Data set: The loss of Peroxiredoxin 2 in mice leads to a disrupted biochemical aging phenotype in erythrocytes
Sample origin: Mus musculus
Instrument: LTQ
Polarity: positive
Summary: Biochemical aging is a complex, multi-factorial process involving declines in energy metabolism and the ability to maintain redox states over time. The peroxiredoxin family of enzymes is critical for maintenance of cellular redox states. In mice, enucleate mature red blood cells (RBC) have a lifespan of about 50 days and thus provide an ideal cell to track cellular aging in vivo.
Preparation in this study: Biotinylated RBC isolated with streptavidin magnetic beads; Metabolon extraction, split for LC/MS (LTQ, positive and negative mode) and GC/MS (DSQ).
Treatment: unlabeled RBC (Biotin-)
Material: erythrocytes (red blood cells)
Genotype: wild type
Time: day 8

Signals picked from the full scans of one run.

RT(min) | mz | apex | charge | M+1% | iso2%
4.81 | 277.3 | 1.6e4 | - | - | -
4.81 | 332.1 | 7.8e3 | - | - | -
4.81 | 643.5 | 6.0e4 | - | - | -
4.81 | 644.7 | 5.6e4 | - | - | -
4.81 | 877.4 | 3.3e4 | - | - | -
4.81 | 319.2 | 1.0e4 | - | - | -
4.81 | 508.0 | 1.0e4 | - | - | -
4.82 | 599.5 | 6.8e4 | - | - | -
4.82 | 589.7 | 6.0e4 | - | - | -
4.82 | 711.7 | 5.9e4 | - | - | -
4.82 | 591.6 | 5.7e4 | - | - | -
4.82 | 592.3 | 5.4e4 | - | - | -
4.82 | 721.4 | 3.4e4 | - | - | -
4.82 | 879.2 | 3.2e4 | - | - | -
4.82 | 866.0 | 3.2e4 | - | - | -
4.82 | 330.0 | 2.6e4 | - | - | -
4.82 | 422.4 | 1.3e4 | - | - | -
4.82 | 451.1 | 1.0e4 | - | - | -
4.83 | 914.0 | 6.9e4 | - | - | -
4.83 | 603.2 | 6.6e4 | - | - | -
4.83 | 915.5 | 5.0e4 | - | - | -
4.83 | 901.4 | 2.6e4 | - | - | -
4.83 | 450.1 | 1.3e4 | - | - | -
4.83 | 965.7 | 8.7e3 | - | - | -
4.83 | 751.0 | 7.0e4 | - | - | -
4.83 | 634.7 | 6.3e4 | - | - | -
4.83 | 635.8 | 4.9e4 | - | - | -
4.83 | 282.3 | 3.9e4 | - | - | -
4.83 | 527.2 | 1.9e4 | - | - | -
4.83 | 101.2 | 1.6e4 | - | - | -
4.83 | 524.0 | 1.5e4 | - | - | -
4.84 | 549.4 | 7.0e4 | - | - | -
4.84 | 550.5 | 6.7e4 | - | - | -
4.84 | 947.4 | 5.8e4 | - | - | -
4.84 | 748.0 | 5.6e4 | - | - | -
4.84 | 543.5 | 5.0e4 | - | - | -
4.84 | 629.1 | 4.6e4 | - | - | -
4.84 | 542.7 | 4.2e4 | - | - | -
4.84 | 534.2 | 2.9e4 | - | - | -
4.84 | 552.0 | 2.5e4 | - | - | -
4.84 | 739.6 | 2.3e4 | - | - | -
4.84 | 546.3 | 1.2e4 | - | - | -
4.84 | 944.9 | 1.1e4 | - | - | -
4.85 | 636.4 | 6.0e4 | - | - | -
4.85 | 768.7 | 5.3e4 | - | - | -
4.85 | 781.9 | 5.0e4 | 1 | 64 | -
4.85 | 557.4 | 4.8e4 | - | - | -
4.85 | 566.5 | 4.7e4 | - | - | -
4.85 | 959.3 | 4.5e4 | - | - | -
4.85 | 547.2 | 4.5e4 | - | - | -
4.85 | 640.9 | 4.4e4 | - | - | -
4.85 | 786.3 | 4.2e4 | - | - | -
4.85 | 794.1 | 4.1e4 | - | - | -
4.85 | 980.2 | 3.0e4 | - | - | -
4.85 | 948.1 | 2.9e4 | - | - | -
4.85 | 952.2 | 2.2e4 | - | - | -
4.85 | 792.0 | 2.1e4 | - | - | -
4.85 | 453.6 | 1.9e4 | - | - | -
4.85 | 649.5 | 6.5e4 | 1 | 52 | -
4.85 | 662.6 | 6.4e4 | - | - | -
4.85 | 563.2 | 6.1e4 | - | - | -
4.85 | 664.8 | 4.9e4 | - | - | -
4.85 | 412.7 | 1.6e4 | - | - | -
4.85 | 567.2 | 1.4e4 | - | - | -
4.85 | 138.2 | 1.1e4 | - | - | -
4.86 | 816.2 | 5.7e4 | - | - | -
4.86 | 670.2 | 5.5e4 | - | - | -
4.86 | 526.1 | 5.2e4 | - | - | -
4.86 | 597.2 | 3.9e4 | - | - | -
4.86 | 813.2 | 3.7e4 | - | - | -
4.86 | 680.5 | 2.7e4 | - | - | -
4.86 | 800.2 | 2.6e4 | - | - | -
4.86 | 579.4 | 2.0e4 | - | - | -
4.86 | 318.2 | 1.9e4 | - | - | -
4.86 | 462.2 | 1.1e4 | - | - | -
4.87 | 697.0 | 6.7e4 | - | - | -
4.87 | 833.5 | 6.3e4 | - | - | -
4.87 | 704.4 | 6.1e4 | - | - | -
4.87 | 290.3 | 5.5e4 | - | - | -
4.87 | 694.2 | 5.0e4 | - | - | -
4.87 | 589.9 | 4.2e4 | - | - | -
4.87 | 858.4 | 3.8e4 | 1 | 72 | -
4.87 | 808.9 | 3.5e4 | 1 | 47 | -
4.87 | 708.0 | 3.2e4 | - | - | -
4.87 | 810.4 | 3.0e4 | - | - | -
4.87 | 692.1 | 2.9e4 | - | - | -
4.87 | 856.1 | 2.7e4 | - | - | -
4.87 | 868.5 | 2.4e4 | - | - | -
4.87 | 837.4 | 2.4e4 | - | - | -
4.87 | 684.5 | 2.3e4 | - | - | -
4.87 | 741.1 | 2.2e4 | - | - | -
4.87 | 921.3 | 1.8e4 | - | - | -
4.87 | 848.1 | 1.6e4 | - | - | -
4.87 | 854.8 | 1.4e4 | - | - | -
4.87 | 315.4 | 1.0e4 | - | - | -
4.87 | 501.2 | 1.0e4 | - | - | -
4.87 | 618.3 | 6.6e4 | - | - | -
4.87 | 613.9 | 6.4e4 | - | - | -
4.87 | 631.5 | 6.2e4 | - | - | -
4.87 | 726.3 | 6.0e4 | - | - | -
4.87 | 725.6 | 6.0e4 | - | - | -
4.87 | 701.3 | 3.8e4 | - | - | -
4.87 | 730.3 | 3.7e4 | - | - | -
4.87 | 623.6 | 3.7e4 | - | - | -
4.87 | 459.3 | 3.2e4 | - | - | -
4.87 | 832.3 | 1.8e4 | - | - | -
4.87 | 447.4 | 1.5e4 | - | - | -
4.87 | 119.1 | 1.0e4 | - | - | -
4.88 | 632.4 | 4.7e4 | 1 | 22 | -
4.88 | 637.2 | 4.2e4 | - | - | -
4.88 | 644.4 | 3.7e4 | - | - | -
4.88 | 498.2 | 3.6e4 | - | - | -
4.88 | 528.4 | 1.7e4 | - | - | -
4.88 | 852.2 | 1.1e4 | - | - | -
4.89 | 562.2 | 6.9e4 | - | - | -
4.89 | 288.2 | 5.7e4 | - | - | -
4.89 | 580.2 | 3.5e4 | - | - | -
4.89 | 390.6 | 2.4e4 | - | - | -
4.89 | 675.0 | 2.0e4 | - | - | -
4.89 | 408.7 | 1.5e4 | - | - | -
4.89 | 784.3 | 1.4e4 | - | - | -
4.89 | 222.2 | 1.5e4 | - | - | -
4.89 | 673.9 | 1.4e4 | - | - | -
4.90 | 423.2 | 2.4e4 | - | - | -
4.90 | 424.3 | 1.9e4 | - | - | -
4.90 | 132.2 | 1.0e4 | - | - | -
4.90 | 678.5 | 9.0e3 | - | - | -
4.91 | 343.3 | 4.2e4 | - | - | -
4.91 | 368.3 | 3.8e4 | - | - | -
4.91 | 409.3 | 3.4e4 | - | - | -
4.91 | 410.3 | 3.0e4 | - | - | -
4.91 | 369.3 | 1.7e4 | - | - | -
4.91 | 446.2 | 1.4e4 | - | - | -
4.91 | 670.7 | 1.0e4 | - | - | -
4.91 | 458.3 | 8.6e3 | - | - | -
4.91 | 247.1 | 2.9e4 | - | - | -
4.91 | 284.2 | 2.8e4 | - | - | -
4.91 | 522.3 | 8.6e3 | - | - | -
4.91 | 457.2 | 7.8e3 | - | - | -
4.92 | 255.2 | 4.8e4 | - | - | -
4.92 | 250.0 | 2.8e4 | - | - | -
4.92 | 691.3 | 2.4e4 | - | - | -
4.92 | 574.2 | 2.0e4 | 1 | 49 | -
4.92 | 488.3 | 1.2e4 | - | - | -
4.92 | 390.3 | 9.3e3 | - | - | -
4.92 | 105.1 | 8.7e3 | - | - | -
4.92 | 663.6 | 7.8e3 | - | - | -
4.92 | 154.2 | 7.6e3 | - | - | -
4.93 | 304.3 | 6.4e4 | - | - | -
4.93 | 262.1 | 3.4e4 | 1 | 29 | -
4.93 | 305.3 | 2.8e4 | - | - | -
4.93 | 353.4 | 1.9e4 | - | - | -
4.93 | 366.3 | 1.8e4 | - | - | -
4.93 | 615.5 | 1.3e4 | - | - | -
4.93 | 735.6 | 1.3e4 | - | - | -
4.93 | 638.9 | 9.9e3 | - | - | -
4.93 | 511.3 | 9.6e3 | - | - | -
4.93 | 122.3 | 9.3e3 | - | - | -
4.93 | 744.5 | 8.1e3 | - | - | -
4.93 | 477.8 | 7.8e3 | - | - | -
4.93 | 498.2 | 6.0e4 | - | - | -
4.93 | 503.3 | 4.6e4 | 1 | 32 | -
4.93 | 267.2 | 3.1e4 | - | - | -
4.93 | 261.2 | 1.7e4 | - | - | -
4.93 | 654.4 | 1.4e4 | - | - | -
4.93 | 568.1 | 7.6e3 | - | - | -
4.94 | 542.2 | 7.0e4 | 1 | 37 | -
4.94 | 547.3 | 6.9e4 | 1 | 28 | 16
4.94 | 586.3 | 5.8e4 | 1 | 31 | -
4.94 | 402.2 | 5.4e4 | - | - | -
4.94 | 209.1 | 5.4e4 | - | - | -
4.94 | 332.1 | 3.6e4 | - | - | -
4.94 | 333.1 | 2.1e4 | - | - | -
4.94 | 569.0 | 9.9e3 | - | - | -
4.95 | 399.3 | 7.2e4 | 1 | 26 | -
4.95 | 403.1 | 5.6e4 | - | - | -
4.95 | 591.4 | 5.1e4 | - | - | -
4.95 | 357.2 | 2.6e4 | - | - | -
4.95 | 339.2 | 2.3e4 | - | - | -
4.95 | 473.4 | 1.9e4 | - | - | -
4.95 | 408.3 | 1.9e4 | - | - | -
4.95 | 474.3 | 9.8e3 | - | - | -
4.95 | 482.3 | 9.6e3 | - | - | -
4.95 | 696.0 | 8.4e3 | - | - | -
4.95 | 805.5 | 7.8e3 | - | - | -
4.96 | 356.2 | 4.1e4 | - | - | -
4.96 | 948.0 | 1.4e4 | - | - | -
4.96 | 631.2 | 1.3e4 | - | - | -
4.96 | 674.4 | 1.1e4 | - | - | -
4.96 | 524.3 | 9.7e3 | - | - | -
4.96 | 662.3 | 8.7e3 | - | - | -
4.96 | 348.0 | 6.5e4 | 1 | 32 | -
4.96 | 412.1 | 5.7e4 | - | - | -
4.96 | 389.2 | 4.5e4 | - | - | -
4.96 | 329.2 | 4.5e4 | - | - | -
4.96 | 518.2 | 2.0e4 | 1 | 43 | -
4.96 | 361.2 | 1.8e4 | - | - | -
4.96 | 689.1 | 1.6e4 | - | - | -
4.97 | 352.3 | 4.9e4 | - | - | -
4.97 | 388.2 | 3.6e4 | - | - | -
